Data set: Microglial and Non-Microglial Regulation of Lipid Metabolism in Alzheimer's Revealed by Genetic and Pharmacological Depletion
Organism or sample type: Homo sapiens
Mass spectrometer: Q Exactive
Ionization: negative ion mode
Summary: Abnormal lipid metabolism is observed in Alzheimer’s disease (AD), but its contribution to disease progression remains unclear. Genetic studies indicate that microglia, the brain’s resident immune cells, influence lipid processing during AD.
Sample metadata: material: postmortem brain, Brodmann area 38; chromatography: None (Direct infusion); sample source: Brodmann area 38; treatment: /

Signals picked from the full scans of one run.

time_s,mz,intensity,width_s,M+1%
109,710.966,8.4e4,8,-
110,758.491,1.2e5,18,45
110,722.464,8.0e4,14,-
110,795.566,6.5e4,6,-
111,752.554,8.9e4,14,-
111,743.536,1.1e5,9,-
111,857.459,7.1e4,3,-
111,755.571,6.3e4,13,-
111,793.550,6.2e4,7,-
114,800.537,5.0e5,59,-
114,786.559,2.7e5,51,-
114,874.600,2.7e5,5,-
114,979.556,2.6e5,16,-
114,956.559,2.5e5,4,-
114,710.427,2.4e5,4,-
114,977.540,1.9e5,14,-
114,828.569,1.5e5,4,-
114,930.544,1.4e5,4,-
114,771.530,1.4e5,4,-
114,889.571,1.2e5,10,-
114,559.055,1.1e5,13,-
114,558.950,6.6e4,14,-
114,739.501,1.7e5,5,-
114,727.500,1.6e5,4,-
114,684.499,6.4e4,44,-
115,768.524,9.4e4,15,-
115,605.366,1.1e5,6,-
115,726.365,7.1e4,44,-
115,700.410,7.0e4,6,-
115,724.522,6.9e4,22,-
116,700.494,1.1e5,10,-
116,688.476,1.0e5,41,-
116,629.369,7.9e4,25,-
116,730.496,6.7e4,12,-
117,678.459,6.3e4,14,-
117,943.795,6.2e4,5,-
122,748.981,2.5e5,6,-
122,788.574,1.2e5,5,-
122,756.511,7.3e4,10,-
122,760.480,7.0e4,7,-
123,809.663,8.3e4,29,-
124,773.527,3.9e5,57,-
124,877.619,2.4e5,65,24
124,929.540,1.8e5,19,-
124,747.973,1.4e5,21,-
124,795.511,1.4e5,5,-
124,740.004,1.4e5,2,-
124,810.557,1.2e5,31,-
124,594.373,1.0e5,10,-
124,826.552,8.4e4,11,59
124,930.662,7.4e4,12,-
124,780.524,7.2e4,19,-
124,697.475,7.2e4,4,-
124,888.661,7.0e4,39,-
124,822.572,7.0e4,13,-
124,588.274,6.9e4,7,-
124,812.654,6.8e4,4,-
124,650.397,6.5e4,6,-
124,606.373,6.4e4,36,-
127,746.481,8.6e4,20,-
127,684.535,6.3e4,32,-
129,889.572,1.1e5,13,41
130,788.574,1.3e5,11,-
130,846.521,1.1e5,8,-
130,847.545,6.3e4,5,-
130,827.556,6.3e4,5,-
130,861.633,6.2e4,8,-
131,778.569,3.0e5,16,-
131,701.525,2.0e5,3,-
131,791.533,2.0e5,5,-
131,728.555,1.8e5,13,-
131,795.566,9.1e4,12,-
131,730.496,8.5e4,6,-
134,722.966,7.2e4,7,-
134,735.472,1.9e5,18,-
134,723.490,1.0e5,8,-
134,582.450,1.0e5,3,55
134,856.503,9.2e4,7,-
134,553.289,8.3e4,7,-
134,765.519,8.1e4,20,-
134,958.576,6.6e4,5,-
134,605.868,6.3e4,36,-
135,711.472,1.5e5,3,-
135,593.867,6.4e4,4,-
137,556.312,7.5e4,87,-
138,789.578,6.3e4,8,-
140,765.560,9.5e4,7,-
141,713.487,1.6e5,7,-
141,834.578,2.5e5,4,-
141,900.616,1.6e5,19,-
141,785.510,1.4e5,15,-
141,894.616,1.1e5,5,-
141,807.544,1.1e5,12,-
141,870.615,1.0e5,6,-
141,710.966,8.6e4,4,-
141,811.562,7.5e4,6,-
141,762.515,7.2e4,33,-
141,629.486,6.8e4,10,-
141,948.833,6.3e4,18,-
142,647.460,8.5e4,20,-
